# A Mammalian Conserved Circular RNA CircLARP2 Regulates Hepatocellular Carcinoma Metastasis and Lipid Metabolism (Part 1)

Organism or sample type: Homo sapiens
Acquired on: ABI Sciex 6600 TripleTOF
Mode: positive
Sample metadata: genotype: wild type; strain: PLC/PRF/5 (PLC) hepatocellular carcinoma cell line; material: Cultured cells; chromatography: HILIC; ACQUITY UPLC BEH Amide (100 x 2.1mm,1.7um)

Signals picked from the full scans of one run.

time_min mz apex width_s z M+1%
4.42 379.920 2.2e3 3 - -
4.42 511.019 2.2e3 6 - -
4.42 490.994 1.9e3 6 - -
4.42 870.946 1.8e3 3 - -
4.43 701.894 1.6e4 3 1 20
4.43 795.874 1.0e4 3 1 25
4.43 630.818 1.0e4 3 - -
4.43 772.966 9.7e3 5 - -
4.43 336.889 9.1e3 3 - -
4.43 532.844 9.1e3 3 - -
4.43 509.018 7.3e3 4 - -
4.43 724.798 7.1e3 3 - -
4.43 211.012 7.1e3 5 - -
4.43 674.989 6.0e3 5 - -
4.43 218.942 5.9e3 6 - -
4.43 893.849 5.5e3 3 - -
4.43 583.945 5.5e3 5 - -
4.43 437.948 5.4e3 5 - -
4.43 309.985 5.1e3 5 - -
4.43 868.942 4.9e3 4 - -
4.43 392.903 4.5e3 6 - -
4.43 673.850 4.4e3 3 - -
4.43 237.915 4.4e3 4 - -
4.43 379.925 4.4e3 4 - -
4.43 964.923 4.4e3 4 1 36
4.43 112.895 4.2e3 3 - -
4.43 822.778 4.1e3 3 - -
4.43 835.805 3.6e3 4 - -
4.43 212.010 3.5e3 6 - -
4.43 308.849 3.5e3 3 - -
4.43 666.753 3.4e3 3 - -
4.43 610.848 3.3e3 4 - -
4.43 668.758 3.0e3 3 - -
4.43 906.884 2.7e3 4 - -
4.43 94.928 2.6e3 8 - -
4.43 746.916 2.5e3 5 - -
4.43 731.880 2.5e3 3 - -
4.43 310.844 2.4e3 4 - -
4.43 602.775 2.3e3 3 - -
4.43 799.869 2.2e3 3 - -
4.43 802.949 2.2e3 3 - -
4.43 867.948 2.2e3 3 - -
4.43 166.949 2.0e3 7 - -
4.43 655.885 2.0e3 3 - -
4.43 774.965 1.8e3 3 - -
4.44 223.971 1.5e4 5 - -
4.44 603.912 9.6e3 4 - -
4.44 407.962 9.4e3 5 - -
4.44 387.993 8.8e3 8 - -
4.44 238.912 7.8e3 5 - -
4.44 316.917 6.8e3 5 - -
4.44 321.948 6.3e3 5 - -
4.44 681.920 5.6e3 5 - -
4.44 290.883 5.3e3 5 - -
4.44 737.829 5.0e3 4 - -
4.44 192.905 4.7e3 4 - -
4.44 372.827 4.7e3 5 - -
4.44 512.873 4.0e3 4 - -
4.44 470.804 3.9e3 4 - -
4.44 639.853 3.8e3 5 - -
4.44 463.976 3.8e3 7 - -
4.44 414.894 3.6e3 3 - -
4.44 568.779 3.4e3 4 - -
4.44 234.192 3.2e3 4 - -
4.44 207.372 3.0e3 6 - -
4.44 808.901 3.0e3 5 1 29
4.44 993.823 2.9e3 3 - -
4.44 541.874 2.8e3 4 - -
4.44 991.823 2.8e3 3 - -
4.44 920.755 2.7e3 3 - -
4.44 683.922 2.6e3 4 - -
4.44 570.778 2.5e3 4 - -
4.44 557.906 2.5e3 5 - -
4.44 704.979 2.4e3 5 - -
4.44 908.877 2.2e3 3 - -
4.44 486.833 2.2e3 3 - -
4.44 754.987 2.0e3 3 - -
4.44 1064.889 1.8e3 3 - -
4.45 841.046 1.0e4 5 - -
4.45 178.872 7.1e3 9 - -
4.45 443.901 5.6e3 5 - -
4.45 479.036 5.5e3 5 - -
4.45 752.995 4.0e3 5 - -
4.45 759.010 3.1e3 3 - -
4.45 485.968 3.1e3 5 - -
4.45 389.989 2.7e3 5 - -
4.45 837.804 2.5e3 4 - -
4.45 687.937 2.3e3 3 - -
4.45 166.951 2.0e3 7 - -
4.45 657.017 1.8e3 5 - -
4.46 644.087 1.5e4 7 - -
4.46 394.006 1.4e4 5 - -
4.46 913.114 1.1e4 5 - -
4.46 361.955 8.3e3 8 - -
4.46 393.020 6.4e3 6 - -
4.46 563.053 6.4e3 4 1 28
4.46 912.119 5.3e3 6 - -
4.46 263.978 5.2e3 8 - -
4.46 655.019 4.0e3 5 - -
4.46 411.046 4.0e3 3 - -
4.46 491.980 3.9e3 4 - -
4.46 396.004 3.8e3 5 - -
4.46 363.953 3.0e3 7 - -
4.46 395.014 2.8e3 6 - -
4.46 726.091 2.4e3 7 - -
4.46 661.029 2.3e3 4 - -
4.47 459.064 1.2e4 8 - -
4.47 433.030 1.1e4 8 - -
4.47 298.028 6.1e3 5 - -
4.47 290.015 4.2e3 8 - -
4.47 514.975 2.8e3 8 - -
4.47 461.065 2.7e3 8 - -
4.47 628.115 2.5e3 4 - -
4.47 732.108 2.4e3 3 - -
4.47 535.051 2.2e3 7 - -
4.47 562.070 1.9e3 7 - -
4.49 530.138 1.4e4 3 - -
4.49 361.089 9.7e3 4 - -
4.49 202.106 7.8e3 6 - -
4.49 634.126 6.6e3 3 - -
4.49 884.210 5.6e3 3 - -
4.49 184.095 3.7e3 6 - -
4.49 532.139 3.5e3 3 - -
4.49 636.127 2.8e3 2 - -
4.49 429.098 2.2e3 4 - -
4.50 373.170 5.1e3 5 - -
4.50 182.056 4.4e3 3 - -
4.50 276.961 3.0e3 4 - -
4.50 553.092 2.2e3 3 - -
4.51 192.038 1.3e4 5 - -
4.51 280.056 3.8e3 9 - -
4.51 339.099 2.3e3 5 - -
4.51 160.901 2.1e3 5 - -
4.52 181.047 1.6e4 4 - -
4.52 217.466 1.3e4 5 - -
4.52 168.064 1.1e4 8 - -
4.52 237.986 5.9e3 6 - -
4.52 230.070 4.2e3 9 - -
4.52 301.142 3.9e3 4 - -
4.52 126.056 3.4e3 8 - -
4.52 690.354 3.4e3 2 - -
4.52 140.067 2.7e3 3 - -
4.53 85.028 1.1e4 5 - -
4.53 230.067 5.0e3 7 - -
4.53 222.012 3.9e3 4 - -
4.53 233.169 3.1e3 11 - -
4.54 344.063 2.6e3 6 - -
4.55 144.063 1.3e4 4 1 7
4.55 286.108 7.9e3 7 1 18
4.55 188.070 5.6e3 13 - -
4.55 354.197 5.2e3 3 1 30
4.55 140.001 3.6e3 15 - -
4.55 355.151 2.7e3 14 - -
4.55 82.913 2.6e3 9 - -
4.56 237.179 3.8e3 5 - -
4.56 124.024 2.9e3 16 - -
4.56 103.052 2.1e3 9 - -
4.57 262.051 1.4e4 8 - -
4.57 209.995 7.0e3 7 - -
4.57 188.174 6.2e3 14 - -
4.57 254.151 5.3e3 4 - -
4.57 262.089 3.4e3 9 - -
4.57 341.082 1.9e3 7 - -
4.58 397.077 1.3e4 11 1 26
4.58 102.054 8.5e3 9 - -
4.58 151.061 8.2e3 9 - -
4.58 152.053 7.1e3 9 - -
4.58 319.097 5.7e3 7 1 19
4.58 359.033 3.6e3 5 - -
4.58 106.048 2.8e3 8 - -
4.58 222.194 2.7e3 9 - -
4.58 176.064 2.7e3 9 - -
4.58 375.008 2.5e3 5 - -
4.58 232.048 2.3e3 9 - -
4.58 415.108 2.1e3 6 - -
4.58 203.080 1.8e3 11 - -
4.59 568.285 1.2e4 5 1 29
4.59 102.091 9.2e3 12 - -
4.59 87.025 4.7e3 9 - -
4.59 188.004 4.0e3 9 - -
4.59 359.038 3.3e3 8 - -
4.59 465.168 3.1e3 5 - -
4.59 146.164 2.4e3 11 - -
4.61 337.055 8.6e3 7 - -
4.61 321.080 2.1e3 7 - -
4.61 149.022 2.1e3 15 - -
4.61 270.005 1.9e3 8 - -
4.62 194.021 6.0e3 9 1 10
4.62 246.131 5.5e3 6 - -
4.62 248.024 3.3e3 9 - -
4.62 229.030 2.0e3 7 - -
4.63 246.134 5.6e3 6 - -
4.63 520.504 4.8e3 4 1 46
4.63 229.152 4.8e3 7 1 16
4.63 148.042 4.2e3 9 - -
4.63 274.089 3.7e3 4 - -
4.64 307.032 8.2e3 6 1 11
4.64 94.065 4.5e3 10 - -
4.64 324.060 4.2e3 7 1 18
4.64 329.013 3.5e3 6 - -
4.64 72.080 3.2e3 13 - -
4.64 417.216 3.0e3 4 1 24
4.64 312.096 2.2e3 4 - -
4.64 136.650 1.8e3 12 - -
4.66 371.054 2.6e3 7 1 19
4.68 175.118 1.2e4 11 - -
4.68 349.071 5.7e3 6 1 20
4.68 399.140 2.4e3 4 - -
4.69 98.974 6.4e3 16 - -
4.69 117.072 3.3e3 8 - -
4.69 338.339 1.9e3 10 1 28
4.69 233.173 1.8e3 19 - -
4.70 361.090 9.5e3 5 1 21
4.70 200.026 5.3e3 6 - -
4.70 566.122 2.9e3 3 - -
4.70 263.146 2.8e3 7 - -
4.70 242.111 2.5e3 3 - -
4.70 345.113 1.9e3 5 - -
4.71 198.087 1.2e4 4 - -
4.71 166.047 9.8e3 5 - -
4.71 383.072 6.6e3 5 1 17
4.71 389.089 5.3e3 5 - -
4.71 572.137 3.2e3 3 - -
4.71 438.192 3.0e3 4 - -
4.71 454.168 2.4e3 4 - -
4.71 212.111 2.2e3 4 - -
4.71 588.111 2.0e3 4 - -
4.71 279.047 1.9e3 6 - -
4.72 282.118 5.8e3 3 - -
4.72 405.064 4.8e3 6 1 18
4.72 144.101 4.7e3 4 - -
4.72 161.128 3.5e3 5 - -
4.72 282.026 2.1e3 4 - -
4.73 604.085 2.0e3 3 - -
4.75 424.992 1.3e4 2 - -
4.75 519.012 6.3e3 3 - -
4.75 243.916 4.1e3 3 - -
4.75 160.900 3.9e3 3 - -
4.75 319.989 3.8e3 4 - -
4.76 208.014 1.3e4 4 - -
4.76 417.965 9.0e3 3 - -
4.76 730.939 4.9e3 2 - -
4.76 828.916 4.6e3 2 - -
4.76 613.920 4.4e3 4 - -
4.76 515.939 3.7e3 3 - -
4.76 718.921 3.7e3 2 - -
4.76 241.996 3.6e3 4 - -
4.76 473.873 3.1e3 3 - -
4.76 356.853 2.7e3 4 - -
4.76 278.949 2.5e3 6 - -
4.76 818.896 1.8e3 3 - -
4.77 421.922 1.6e4 4 - -
4.77 323.945 1.6e4 4 1 10
4.77 337.961 1.2e4 4 1 9
4.77 631.889 1.0e4 4 - -
4.77 403.964 6.8e3 4 - -
4.77 305.990 5.9e3 3 - -
4.77 423.918 4.7e3 5 - -
4.77 292.878 4.1e3 4 - -
4.77 711.894 3.9e3 3 - -
4.77 294.925 3.0e3 6 - -
4.77 650.783 2.5e3 3 - -
4.77 194.905 2.4e3 15 - -
4.77 699.889 2.3e3 4 - -
4.77 321.948 2.1e3 4 - -
4.77 454.830 2.1e3 4 - -
4.77 669.826 1.8e3 3 - -
4.78 414.893 1.4e4 7 - -
4.78 290.881 1.3e4 15 - -
4.78 372.827 1.2e4 10 1 7
4.78 470.803 1.1e4 6 - -
4.78 192.906 1.1e4 15 - -
4.78 392.902 9.4e3 6 - -
4.78 715.850 9.1e3 6 1 20
4.78 531.914 8.7e3 4 - -
4.78 617.873 8.3e3 6 1 20
4.78 612.844 8.1e3 7 1 17
4.78 486.835 5.5e3 4 - -
4.78 731.866 3.4e3 4 - -
4.78 697.893 3.2e3 4 - -
4.78 586.811 2.6e3 13 - -
4.78 825.843 2.1e3 6 - -
4.80 764.733 1.2e4 13 1 20
4.80 568.781 1.1e4 5 1 13
4.80 221.041 1.1e4 7 1 9
4.80 862.709 8.0e3 12 1 30
4.80 960.686 6.9e3 13 1 28
4.80 472.800 5.2e3 14 - -
4.80 584.810 5.0e3 13 - -
4.80 416.891 4.1e3 4 - -
4.80 533.912 4.0e3 4 - -
4.80 1058.666 3.6e3 6 1 35
4.80 806.798 3.2e3 13 - -
4.80 1158.634 3.2e3 12 1 26
4.80 223.971 3.0e3 4 - -
4.80 768.731 2.7e3 5 - -
4.80 602.777 2.6e3 13 - -
4.80 488.832 2.6e3 6 - -
4.80 1156.641 2.6e3 12 1 58
4.80 670.752 2.5e3 13 - -
4.80 866.711 2.5e3 12 - -
4.80 588.855 2.0e3 4 - -
4.80 604.771 2.0e3 11 - -
4.81 784.924 5.5e3 3 - -
4.81 490.994 5.5e3 5 - -
4.81 708.823 4.5e3 6 1 21
4.81 519.901 3.7e3 6 - -
4.81 686.945 3.4e3 5 - -
4.81 964.680 2.9e3 6 - -
4.81 786.924 2.8e3 3 - -
4.81 478.978 2.6e3 7 - -
4.81 904.774 2.5e3 6 - -
4.81 625.836 2.5e3 10 - -
4.81 1062.654 1.9e3 4 - -
4.81 318.877 1.8e3 6 - -
4.81 923.824 1.8e3 4 - -
4.82 373.975 5.6e3 10 - -
4.82 301.905 4.6e3 10 - -
4.82 821.791 4.5e3 12 - -
4.82 126.020 3.4e3 5 - -
4.82 471.949 3.3e3 10 - -
4.82 1017.744 2.7e3 9 - -
4.82 919.769 2.7e3 10 - -
4.82 308.845 2.6e3 7 - -
4.82 571.927 2.6e3 9 - -
4.83 397.885 6.7e3 10 - -
4.83 667.905 5.7e3 4 - -
4.83 693.813 5.6e3 10 - -
4.83 569.928 3.6e3 14 - -
4.83 504.063 3.3e3 5 - -
4.83 347.942 3.0e3 9 - -
4.83 702.014 2.7e3 3 - -
4.83 772.908 2.2e3 5 - -
4.84 299.909 1.4e4 10 - -
4.84 691.814 9.4e3 10 - -
4.84 495.864 6.8e3 9 - -
4.84 723.816 3.9e3 10 - -
4.84 700.020 3.5e3 5 - -
4.84 778.804 3.3e3 7 - -
4.84 595.835 3.2e3 9 - -
4.84 545.992 3.1e3 5 - -
4.84 484.880 3.1e3 9 - -
4.84 936.890 2.9e3 7 - -
4.84 416.896 2.7e3 5 - -
4.84 193.401 2.3e3 7 - -
4.84 429.884 2.1e3 6 - -
4.84 1173.773 1.9e3 9 1 72
4.84 602.043 1.8e3 3 - -
4.85 511.000 1.5e4 7 1 20
4.85 646.935 1.4e4 7 1 27
4.85 413.023 1.1e4 5 1 20
4.85 544.980 9.9e3 7 1 20
4.85 744.920 8.5e3 6 - -
4.85 119.048 7.5e3 7 - -
4.85 748.877 7.4e3 9 - -
4.85 288.927 7.3e3 8 - -
4.85 608.977 6.4e3 5 - -
4.85 593.840 6.3e3 10 - -
4.85 548.959 5.7e3 7 - -
4.85 797.994 4.6e3 5 1 30
4.85 386.902 4.0e3 9 - -
4.85 552.920 4.0e3 8 - -
4.85 196.998 3.8e3 9 - -
4.85 846.861 3.4e3 7 - -
4.85 203.930 3.0e3 8 - -
4.85 610.978 2.8e3 6 - -
4.85 938.893 2.8e3 7 - -
4.85 778.810 2.2e3 9 - -
4.85 764.014 1.9e3 5 - -
4.86 879.832 1.5e4 8 1 27
4.86 785.830 1.4e4 7 - -
4.86 650.905 1.0e4 8 - -
4.86 392.949 1.0e4 5 - -
4.86 234.192 9.0e3 11 - -
4.86 804.929 8.3e3 8 - -
4.86 706.955 7.1e3 8 1 46
4.86 652.902 5.9e3 6 1 32
4.86 574.995 5.1e3 6 - -
4.86 750.873 4.4e3 9 - -
4.86 838.913 4.1e3 8 1 32
4.86 399.882 3.6e3 8 - -
4.86 91.054 3.4e3 16 - -
4.86 497.860 2.9e3 6 - -
4.86 1176.754 2.6e3 6 1 99
4.86 1083.758 2.2e3 7 - -
4.86 1038.857 2.1e3 6 - -
4.86 904.912 1.9e3 5 - -
4.86 942.856 1.8e3 7 - -
4.88 123.043 9.0e3 16 - -
4.88 977.809 6.5e3 9 1 57
4.88 553.920 5.9e3 8 1 35
4.88 806.929 4.6e3 7 1 39
4.88 746.909 4.3e3 7 - -
4.88 842.889 4.2e3 5 - -
4.88 292.884 3.4e3 5 - -
4.88 1079.775 3.4e3 9 - -
4.88 847.850 3.1e3 9 1 68
4.88 457.942 3.1e3 7 - -
4.88 940.865 2.9e3 7 - -
4.88 844.887 2.9e3 6 - -
